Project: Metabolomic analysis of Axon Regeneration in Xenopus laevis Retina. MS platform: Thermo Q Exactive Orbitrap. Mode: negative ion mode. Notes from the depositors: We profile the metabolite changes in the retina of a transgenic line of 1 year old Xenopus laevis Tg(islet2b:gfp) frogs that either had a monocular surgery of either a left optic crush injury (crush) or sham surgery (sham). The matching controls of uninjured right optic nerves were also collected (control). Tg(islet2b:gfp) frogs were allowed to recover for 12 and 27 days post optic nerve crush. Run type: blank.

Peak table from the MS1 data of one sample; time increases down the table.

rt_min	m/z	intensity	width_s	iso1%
8.08	158.942	2.9e2	14	-
8.11	82.953	5.6e3	5	-
8.11	107.993	2.0e3	6	-
8.11	84.950	1.8e3	8	-
8.11	96.968	1.6e3	9	-
8.11	197.807	1.0e3	19	-
8.11	87.718	5.1e2	9	-
8.13	87.716	8.4e2	26	-
8.19	105.018	2.1e4	5	-
8.19	102.956	1.9e4	5	-
8.19	82.971	1.7e4	6	-
8.19	170.870	1.4e4	8	-
8.19	92.006	1.4e4	5	-
8.19	134.864	1.4e4	5	-
8.19	134.865	9.9e3	8	-
8.19	172.867	8.8e3	5	-
8.19	180.899	7.4e3	8	-
8.19	96.959	7.2e3	11	-
8.19	189.931	6.9e3	13	-
8.19	136.862	6.1e3	5	-
8.19	258.916	6.1e3	13	-
8.19	170.943	5.7e3	14	-
8.19	104.953	5.2e3	5	-
8.19	92.927	5.0e3	13	-
8.19	93.007	4.8e3	9	-
8.19	128.958	4.4e3	9	-
8.19	129.975	4.3e3	6	-
8.19	218.093	3.8e3	13	-
8.19	158.978	3.6e3	14	-
8.19	248.887	3.3e3	13	-
8.19	94.924	3.2e3	14	-
8.19	179.902	2.1e3	14	-
8.19	257.919	2.1e3	13	-
8.19	196.946	1.9e3	32	-
8.19	232.935	1.3e3	14	-
8.19	260.916	1.3e3	11	-
8.19	256.049	1.0e3	11	-
8.19	150.886	7.2e2	28	-
8.19	222.906	5.2e2	23	-
8.19	214.134	4.3e2	9	-
8.19	87.709	3.6e2	9	-
8.24	87.712	8.3e2	17	-
8.24	789.414	5.8e2	14	-
8.29	105.018	4.0e3	9	-
8.37	87.716	1.2e3	17	-
8.37	70.677	2.4e2	15	-
8.39	80.974	1.8e4	6	-
8.39	92.006	4.2e3	6	-
8.42	172.867	5.5e3	8	-
8.42	442.894	6.8e2	17	-
8.45	208.934	2.2e3	11	-
8.45	142.995	5.5e2	23	-
8.45	789.468	5.2e2	11	-
8.45	168.988	3.2e2	8	-
8.47	119.946	2.0e3	18	-
8.47	306.919	2.0e3	11	-
8.47	240.928	1.3e3	9	-
8.47	118.930	4.6e2	14	-
8.50	248.960	1.8e4	11	-
8.50	134.865	1.7e4	9	-
8.50	208.064	1.5e4	11	-
8.50	136.862	1.2e4	9	-
8.50	180.899	1.1e4	9	-
8.50	158.846	1.1e4	9	-
8.50	189.931	1.0e4	9	-
8.50	174.955	9.7e3	9	-
8.50	105.018	8.2e3	9	-
8.50	258.916	8.1e3	19	-
8.50	80.974	7.4e3	8	-
8.50	128.958	7.2e3	9	-
8.50	166.832	6.4e3	6	-
8.50	316.948	6.3e3	11	-
8.50	127.000	6.3e3	11	-
8.50	158.978	5.3e3	11	-
8.50	238.931	4.8e3	11	-
8.50	129.975	4.6e3	11	-
8.50	146.938	4.6e3	9	-
8.50	248.887	4.6e3	6	-
8.50	136.861	4.2e3	9	-
8.50	126.880	4.2e3	11	-
8.50	187.860	4.1e3	6	-
8.50	182.896	3.8e3	9	-
8.50	179.902	3.3e3	9	-
8.50	235.083	3.3e3	12	-
8.50	257.919	3.2e3	9	-
8.50	384.935	3.1e3	11	-
8.50	326.903	3.0e3	9	-
8.50	172.940	3.0e3	9	-
8.50	104.953	2.6e3	9	-
8.50	189.857	2.6e3	5	-
8.50	169.873	2.6e3	9	-
8.50	262.976	2.4e3	9	-
8.50	128.877	2.4e3	26	-
8.50	136.909	2.0e3	24	-
8.50	242.943	2.0e3	31	-
8.50	316.874	1.9e3	8	-
8.50	172.993	1.7e3	6	-
8.50	250.884	1.7e3	6	-
8.50	188.971	1.6e3	37	-
8.50	264.934	1.6e3	9	-
